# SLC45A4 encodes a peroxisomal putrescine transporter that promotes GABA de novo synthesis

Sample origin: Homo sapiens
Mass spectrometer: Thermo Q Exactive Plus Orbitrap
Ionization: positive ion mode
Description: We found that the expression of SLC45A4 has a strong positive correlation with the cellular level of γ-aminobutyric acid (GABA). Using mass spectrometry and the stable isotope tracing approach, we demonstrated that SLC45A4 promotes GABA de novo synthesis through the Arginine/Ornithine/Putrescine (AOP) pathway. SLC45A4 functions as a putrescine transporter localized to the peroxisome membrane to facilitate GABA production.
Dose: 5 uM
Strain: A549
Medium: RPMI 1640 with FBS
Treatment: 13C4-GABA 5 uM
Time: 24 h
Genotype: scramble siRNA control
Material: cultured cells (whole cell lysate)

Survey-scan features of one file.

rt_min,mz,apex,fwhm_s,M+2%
5.05,185.080,3.1e4,52,-
5.05,297.103,3.5e4,14,-
5.06,262.080,3.6e4,21,-
5.07,157.102,2.9e5,18,-
5.07,156.093,1.3e5,15,-
5.07,256.076,8.9e4,17,-
5.07,141.082,3.0e5,17,-
5.07,112.103,1.6e5,17,-
5.08,198.185,5.5e4,126,-
5.08,278.058,5.1e4,17,-
5.08,225.196,3.3e4,136,-
5.08,203.091,5.7e4,198,-
5.09,128.098,3.5e4,17,-
5.09,244.263,3.4e4,85,-
5.10,186.112,4.1e4,167,-
5.10,153.077,3.5e4,17,-
5.10,125.076,3.2e4,15,-
5.10,110.088,2.0e5,20,-
5.12,211.096,5.7e4,232,-
5.12,223.173,3.7e4,229,-
5.12,180.138,3.5e4,223,-
5.13,333.152,4.9e4,128,-
5.13,279.969,3.2e4,97,-
5.14,336.310,6.0e4,40,-
5.14,157.049,5.6e4,197,-
5.14,380.253,4.3e4,51,-
5.14,158.096,4.2e4,84,-
5.15,291.252,5.3e4,200,-
5.16,112.157,2.8e5,9,-
5.16,218.154,3.3e4,119,-
5.17,267.171,3.6e4,131,-
5.18,114.161,3.3e4,6,-
5.18,107.967,1.1e5,46,-
5.19,324.201,3.7e4,85,-
5.20,139.050,1.6e5,14,-
5.20,182.117,5.7e4,237,-
5.20,199.169,4.0e4,232,-
5.20,247.098,3.3e4,7,-
5.22,324.274,4.5e4,192,-
5.23,249.169,3.2e4,148,-
5.24,322.080,7.9e4,12,-
5.24,296.242,6.0e4,22,-
5.24,445.383,4.2e4,22,-
5.24,352.305,4.0e4,198,-
5.24,206.102,3.8e4,11,-
5.24,251.046,3.8e4,36,-
5.24,186.185,3.1e4,107,-
5.25,419.274,2.8e5,25,-
5.25,219.174,9.4e4,107,-
5.25,286.248,4.4e4,24,-
5.26,444.379,1.5e5,25,-
5.26,162.907,6.9e4,26,-
5.27,200.201,1.6e5,107,-
5.27,268.211,4.2e4,124,-
5.27,208.154,4.0e4,90,-
5.27,115.075,3.4e4,209,-
5.27,238.201,2.1e5,99,-
5.27,119.090,1.4e5,11,-
5.27,237.169,3.7e4,21,-
5.28,176.139,2.5e5,11,-
5.28,194.146,6.1e4,85,-
5.28,168.025,4.4e4,61,-
5.29,184.133,3.2e4,146,-
5.29,309.282,3.1e4,176,-
5.29,230.247,9.0e4,18,-
5.30,124.076,6.8e4,234,-
5.30,165.112,5.9e4,84,-
5.30,193.002,6.3e4,13,-
5.30,179.128,4.1e4,191,-
5.30,144.175,3.8e4,17,-
5.31,156.138,1.5e5,8,-
5.31,273.167,5.1e4,65,-
5.31,98.060,3.3e4,160,-
5.31,182.138,3.2e4,24,-
5.32,162.076,9.1e4,10,-
5.32,157.083,4.7e4,21,-
5.32,110.060,4.4e4,236,-
5.32,178.086,3.1e4,10,-
5.32,168.102,5.7e4,141,-
5.33,200.128,6.4e4,152,-
5.33,169.133,3.9e4,149,-
5.34,373.175,3.4e4,28,-
5.35,156.102,5.6e4,213,-
5.35,302.243,4.5e4,9,-
5.35,449.336,3.5e4,36,-
5.36,344.227,5.0e4,15,-
5.36,388.253,4.2e4,11,-
5.36,432.280,3.4e4,9,-
5.37,152.100,4.5e4,54,-
5.38,166.107,1.0e5,12,-
5.38,265.955,6.7e4,55,-
5.38,155.154,3.8e4,220,-
5.38,335.180,3.6e4,23,-
5.39,401.206,8.0e4,29,-
5.40,279.919,6.7e4,97,-
5.40,178.134,3.5e4,28,-
5.40,89.060,5.7e4,238,-
5.40,382.968,3.4e4,23,-
5.42,262.981,2.5e5,103,-
5.42,157.170,5.4e4,8,-
5.43,114.161,5.6e4,5,-
5.43,240.180,1.8e5,81,-
5.45,88.087,4.2e4,6,-
5.45,136.076,9.4e4,10,-
5.45,302.031,3.5e4,11,-
5.46,309.137,6.9e4,6,-
5.46,123.044,3.2e4,8,-
5.47,173.078,1.3e5,28,-
5.48,247.003,1.1e5,25,-
5.48,178.122,6.6e4,149,-
5.48,224.127,3.1e4,39,-
5.48,280.049,7.7e4,10,-
5.48,148.039,4.4e4,14,-
5.48,103.087,3.1e4,14,-
5.50,282.932,6.4e4,54,-
5.51,280.979,3.9e4,23,-
5.52,90.092,1.4e5,48,-
5.53,125.986,3.2e4,11,-
5.53,134.117,1.2e5,53,-
5.53,88.051,3.4e4,33,-
5.54,196.154,2.4e5,146,-
5.54,254.996,3.6e4,27,-
5.55,101.079,3.5e4,136,-
5.56,159.015,4.1e4,34,-
5.57,182.026,1.2e5,49,-
5.58,223.058,8.1e4,49,-
5.58,265.177,6.7e4,11,-
5.58,205.993,3.5e4,71,-
5.58,239.018,1.3e5,25,-
5.58,455.979,5.8e4,12,-
5.58,283.008,4.0e4,25,-
5.58,284.010,3.4e4,9,-
5.59,157.974,1.5e5,45,-
5.59,147.112,7.2e4,58,-
5.59,480.978,5.7e4,13,-
5.59,322.005,4.4e4,24,-
5.59,206.027,2.4e5,26,-
5.59,364.016,7.9e4,19,-
5.59,266.955,4.0e4,28,-
5.59,300.023,3.6e4,12,-
5.59,414.953,3.4e4,12,-
5.60,338.967,2.6e5,23,-
5.60,299.970,1.4e5,19,-
5.60,280.953,1.1e5,69,-
5.60,177.007,8.4e4,33,-
5.60,116.986,4.5e4,33,-
5.60,404.992,4.3e4,17,-
5.60,342.975,3.5e4,22,-
5.60,397.991,3.3e4,11,-
5.61,242.052,1.6e5,41,-
5.61,255.980,1.4e5,25,-
5.61,204.015,8.9e4,40,-
5.61,197.992,6.2e4,20,-
5.61,301.949,3.4e4,21,-
5.61,339.017,2.5e5,17,-
5.61,281.029,2.0e5,17,-
5.61,340.996,1.1e5,17,-
5.61,297.006,9.0e4,24,-
5.61,325.019,8.3e4,15,-
5.61,440.002,7.4e4,13,-
5.61,358.011,5.0e4,11,-
5.61,213.970,4.5e4,26,-
5.62,142.035,2.2e5,43,-
5.62,104.993,2.0e5,45,-
5.62,282.013,1.8e5,34,-
5.62,379.993,9.4e4,18,-
5.62,420.970,7.4e4,22,-
5.62,165.001,4.5e4,20,-
5.62,208.024,3.9e4,21,-
5.62,323.039,2.0e5,35,-
5.62,256.964,9.1e4,17,-
5.62,138.068,5.4e4,5,-
5.62,239.977,3.2e4,13,-
5.62,181.982,3.1e4,8,-
5.63,154.005,1.1e5,49,-
5.63,223.007,6.9e4,35,-
5.63,163.135,5.9e4,6,-
5.63,112.979,5.6e4,40,-
5.63,307.062,5.2e4,34,-
5.63,223.041,3.2e4,17,-
5.64,199.039,2.4e5,38,-
5.64,202.056,1.5e5,40,-
5.64,203.995,7.5e4,75,-
5.64,139.018,6.8e4,48,-
5.64,265.051,3.8e4,18,-
5.64,326.998,3.6e4,20,-
5.64,218.033,3.0e5,31,-
5.64,200.004,1.4e5,50,-
5.64,183.024,1.2e5,49,-
5.64,202.994,1.1e5,50,-
5.64,240.002,8.8e4,15,-
5.64,496.956,6.0e4,15,-
5.64,283.992,3.2e4,14,-
5.64,175.985,3.2e4,28,-
5.64,283.026,3.2e4,10,-
5.65,322.989,1.1e5,19,-
5.65,223.096,3.6e4,228,-
5.65,240.999,3.3e4,16,-
5.65,214.953,3.1e4,16,-
5.67,143.081,4.0e4,236,-
